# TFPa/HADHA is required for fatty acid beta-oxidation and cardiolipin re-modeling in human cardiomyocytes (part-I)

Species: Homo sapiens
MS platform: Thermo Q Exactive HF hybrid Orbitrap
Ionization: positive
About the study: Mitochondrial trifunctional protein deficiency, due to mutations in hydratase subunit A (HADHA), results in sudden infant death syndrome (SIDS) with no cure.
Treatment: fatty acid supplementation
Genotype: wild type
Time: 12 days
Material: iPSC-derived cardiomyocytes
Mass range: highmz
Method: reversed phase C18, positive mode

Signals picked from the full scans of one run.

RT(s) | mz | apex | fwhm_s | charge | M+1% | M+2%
294 | 1570.105 | 4.3e6 | 5 | 1 | 131 | 77
294 | 1621.124 | 3.8e6 | 3 | 1 | 78 | 36
294 | 1589.134 | 2.2e6 | 4 | - | - | -
294 | 1962.402 | 4.7e5 | 2 | 1 | 74 | -
294 | 1943.897 | 4.5e5 | 5 | - | - | -
294 | 1956.912 | 4.2e5 | 6 | - | - | -
294 | 1932.904 | 4.2e5 | 5 | - | - | -
295 | 1598.124 | 3.0e6 | 4 | 1 | 50 | -
295 | 1646.132 | 2.1e6 | 7 | 1 | 102 | 50
295 | 1552.631 | 1.0e6 | 5 | 2 | 96 | -
295 | 1943.403 | 8.0e5 | 4 | - | - | -
295 | 1567.386 | 7.5e5 | 3 | - | - | -
295 | 1957.399 | 4.5e5 | 2 | 1 | 74 | -
295 | 1568.606 | 4.8e5 | 9 | - | - | -
296 | 1516.358 | 3.1e6 | 3 | 1 | 97 | 48
296 | 1516.426 | 1.3e6 | 4 | 1 | 93 | 47
296 | 1563.621 | 7.6e5 | 4 | - | - | -
296 | 1931.408 | 6.1e5 | 5 | 2 | 141 | -
296 | 1930.896 | 5.4e5 | 5 | 1 | 162 | -
296 | 1536.612 | 4.8e5 | 3 | - | - | -
296 | 1566.601 | 4.4e5 | 5 | - | - | -
296 | 1516.133 | 4.6e8 | 4 | 1 | 92 | 46
296 | 1538.112 | 1.1e7 | 4 | 1 | 95 | -
296 | 1596.119 | 6.2e6 | 4 | 1 | 104 | -
296 | 1475.152 | 3.1e6 | 4 | 1 | 88 | 49
296 | 1255.789 | 3.0e6 | 4 | 1 | 75 | 27
296 | 1515.903 | 2.8e6 | 4 | 1 | 100 | 52
296 | 1506.091 | 2.8e6 | 5 | - | - | -
296 | 1527.616 | 2.3e6 | 3 | 2 | 100 | -
296 | 1516.951 | 2.1e6 | 4 | 1 | 50 | -
296 | 1538.617 | 1.4e6 | 4 | 1 | 98 | -
296 | 1515.836 | 1.1e6 | 3 | 1 | 90 | -
296 | 1543.589 | 7.8e5 | 3 | 1 | 64 | -
296 | 1905.892 | 7.3e5 | 3 | 2 | 203 | -
296 | 1916.897 | 7.2e5 | 4 | 2 | 195 | -
296 | 1922.886 | 6.8e5 | 3 | 1 | 29 | -
296 | 1942.894 | 6.2e5 | 4 | - | - | -
296 | 1487.080 | 5.3e5 | 4 | 1 | 81 | -
296 | 1535.108 | 4.7e5 | 5 | 2 | 148 | -
296 | 1631.142 | 4.7e5 | 3 | 1 | 100 | -
